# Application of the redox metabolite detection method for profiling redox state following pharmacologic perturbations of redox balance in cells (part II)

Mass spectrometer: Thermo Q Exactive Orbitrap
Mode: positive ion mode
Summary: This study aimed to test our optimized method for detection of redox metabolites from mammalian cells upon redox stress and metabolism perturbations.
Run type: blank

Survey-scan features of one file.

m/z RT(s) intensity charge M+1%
378.357 130 3.3e4 - -
318.154 130 2.8e4 - -
308.206 130 2.5e4 - -
332.279 132 4.3e4 - -
200.164 132 4.2e4 - -
415.041 132 3.9e4 - -
710.590 132 3.9e4 - -
153.127 132 3.4e4 - -
153.091 135 4.2e4 - -
113.964 135 4.0e4 - -
198.149 135 3.7e4 - -
98.984 135 3.4e4 - -
143.039 135 3.4e4 - -
167.106 137 4.4e4 - -
197.153 137 4.2e4 - -
362.022 137 4.2e4 - -
143.106 137 4.1e4 - -
206.067 137 3.8e4 - -
125.096 137 3.5e4 - -
211.107 137 3.4e4 - -
250.050 139 4.0e4 - -
162.907 139 3.0e4 - -
157.122 141 3.6e4 - -
256.058 141 3.3e4 - -
492.453 143 4.1e4 - -
460.418 143 3.9e4 - -
212.084 143 3.9e4 - -
214.253 143 3.4e4 - -
177.054 143 3.4e4 - -
318.154 143 3.2e4 - -
181.923 143 3.2e4 - -
229.199 143 3.1e4 - -
464.143 143 3.1e4 - -
101.071 143 3.0e4 - -
168.138 146 4.1e4 - -
177.148 146 3.7e4 - -
164.067 146 3.7e4 - -
426.209 146 3.6e4 - -
146.154 146 3.3e4 - -
236.221 148 3.8e4 - -
89.107 148 3.8e4 - -
502.373 150 3.8e4 - -
388.253 150 3.3e4 - -
127.075 150 2.7e4 - -
371.028 152 4.1e4 - -
214.180 152 4.1e4 - -
411.178 152 3.9e4 - -
621.438 152 3.8e4 - -
157.097 152 3.7e4 - -
115.095 152 3.7e4 - -
322.294 152 3.6e4 - -
244.118 152 2.9e4 - -
126.066 154 4.0e4 - -
196.126 154 4.0e4 - -
136.112 154 4.0e4 - -
153.050 154 3.5e4 - -
384.310 154 3.3e4 - -
191.128 154 3.1e4 - -
139.086 154 2.8e4 - -
297.241 156 4.0e4 - -
399.394 156 3.9e4 - -
114.111 156 3.8e4 - -
201.159 156 3.7e4 - -
432.237 156 3.7e4 - -
193.158 159 4.1e4 - -
183.101 159 3.9e4 - -
128.082 159 3.4e4 - -
206.066 159 3.4e4 - -
209.164 159 2.8e4 - -
177.148 161 4.1e4 - -
194.005 161 3.6e4 - -
73.065 161 3.4e4 - -
178.035 161 3.0e4 - -
663.452 163 4.1e4 - -
183.017 163 4.1e4 - -
127.086 163 4.1e4 - -
202.921 163 3.5e4 - -
237.169 163 3.4e4 - -
153.127 163 3.3e4 - -
164.067 165 3.7e4 - -
229.199 165 3.5e4 - -
214.252 165 3.5e4 - -
184.001 165 3.1e4 - -
308.206 165 2.1e4 - -
154.097 167 4.2e4 - -
215.157 167 4.0e4 - -
306.299 167 3.8e4 - -
289.273 167 3.8e4 - -
416.372 167 3.7e4 - -
177.091 167 3.6e4 - -
184.889 167 3.5e4 - -
198.112 170 4.4e4 - -
232.010 170 4.2e4 - -
156.138 170 4.2e4 - -
143.106 170 3.9e4 - -
236.221 170 3.8e4 - -
347.881 170 3.5e4 - -
207.174 170 3.3e4 - -
195.088 170 3.3e4 - -
136.112 172 3.8e4 - -
